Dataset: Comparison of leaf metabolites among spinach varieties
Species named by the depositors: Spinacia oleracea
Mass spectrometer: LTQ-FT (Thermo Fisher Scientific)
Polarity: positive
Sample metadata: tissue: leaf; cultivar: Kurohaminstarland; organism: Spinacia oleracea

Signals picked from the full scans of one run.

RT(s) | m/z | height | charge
2644 | 304.642 | 9.7e3 | -
2645 | 380.025 | 9.3e3 | -
2647 | 729.526 | 3.1e4 | -
2647 | 610.267 | 6.2e3 | -
2648 | 940.600 | 8.8e3 | -
2650 | 266.232 | 2.4e4 | -
2650 | 759.590 | 2.0e4 | -
2650 | 142.097 | 1.4e4 | -
2650 | 714.522 | 8.5e3 | -
2651 | 780.631 | 5.6e3 | -
2653 | 778.475 | 1.6e4 | -
2653 | 1390.834 | 6.7e3 | -
2656 | 780.480 | 1.6e4 | -
2656 | 1367.846 | 1.1e4 | -
2656 | 260.177 | 6.5e3 | -
2657 | 390.279 | 4.3e4 | -
2657 | 742.539 | 3.3e4 | -
2657 | 781.495 | 2.1e4 | -
2657 | 389.272 | 1.6e4 | -
2659 | 379.038 | 4.4e4 | -
2659 | 236.184 | 4.4e4 | -
2659 | 954.593 | 2.3e4 | -
2659 | 376.030 | 2.3e4 | -
2659 | 775.553 | 1.1e4 | -
2659 | 1386.811 | 1.0e4 | -
2659 | 853.476 | 8.8e3 | -
2659 | 959.571 | 8.7e3 | -
2659 | 780.615 | 8.5e3 | -
2659 | 253.086 | 7.2e3 | -
2660 | 541.282 | 2.2e4 | -
2660 | 142.097 | 1.4e4 | -
2660 | 757.526 | 9.4e3 | -
2662 | 954.640 | 1.8e4 | -
2662 | 878.548 | 1.3e4 | -
2662 | 776.526 | 1.1e4 | -
2662 | 778.477 | 9.5e3 | -
2662 | 304.641 | 8.3e3 | -
2662 | 470.357 | 7.8e3 | -
2664 | 376.042 | 2.6e4 | -
2665 | 778.524 | 4.4e4 | -
2665 | 382.029 | 1.3e4 | -
2665 | 390.261 | 5.2e3 | -
2667 | 260.189 | 8.1e3 | -
2669 | 716.514 | 1.1e4 | -
2670 | 390.278 | 3.7e4 | -
2670 | 779.527 | 2.2e4 | -
2670 | 784.570 | 1.1e4 | -
2670 | 1103.704 | 9.5e3 | -
2672 | 235.179 | 2.1e4 | -
2672 | 1495.720 | 1.2e4 | -
2672 | 806.571 | 7.0e3 | -
2675 | 878.546 | 9.3e3 | -
2676 | 730.538 | 9.5e3 | -
2676 | 843.455 | 8.0e3 | -
2678 | 379.286 | 1.6e4 | 2
2678 | 658.416 | 1.5e4 | -
2678 | 143.118 | 8.2e3 | -
2678 | 379.781 | 5.4e3 | -
2680 | 728.523 | 5.7e4 | -
2680 | 390.278 | 3.7e4 | 2
2680 | 622.274 | 9.3e3 | -
2680 | 389.267 | 8.4e3 | -
2680 | 759.601 | 7.9e3 | -
2680 | 389.772 | 7.3e3 | -
2681 | 1133.741 | 1.1e4 | -
2681 | 955.596 | 1.0e4 | -
2681 | 306.742 | 6.6e3 | -
2683 | 758.585 | 4.3e4 | -
2683 | 390.286 | 1.1e4 | -
2683 | 811.380 | 6.5e3 | -
2683 | 280.248 | 6.1e3 | -
2683 | 380.042 | 5.0e3 | -
2685 | 379.293 | 6.2e3 | -
2686 | 775.522 | 9.3e3 | -
2686 | 522.345 | 4.8e3 | -
2688 | 837.548 | 8.0e3 | -
2688 | 359.752 | 7.7e3 | -
2688 | 540.599 | 5.3e3 | -
2688 | 379.780 | 4.5e3 | -
2689 | 752.523 | 2.2e4 | 1
2689 | 390.283 | 1.2e4 | -
2689 | 142.097 | 1.2e4 | -
2689 | 878.547 | 9.2e3 | -
2691 | 394.317 | 9.1e3 | -
2691 | 760.548 | 7.7e3 | -
2691 | 810.934 | 7.4e3 | -
2694 | 522.355 | 5.5e4 | 1
2694 | 610.269 | 7.5e3 | -
2694 | 758.511 | 7.0e3 | -
2696 | 376.030 | 2.2e4 | -
2696 | 811.920 | 1.7e4 | -
2696 | 762.492 | 1.1e4 | -
2696 | 376.023 | 4.4e3 | -
2698 | 1279.211 | 8.8e3 | -
2698 | 666.603 | 8.0e3 | -
2698 | 347.076 | 6.1e3 | -
2701 | 670.429 | 6.7e3 | -
2703 | 780.493 | 2.6e4 | -
2703 | 636.423 | 1.4e4 | -
2703 | 759.589 | 1.2e4 | -
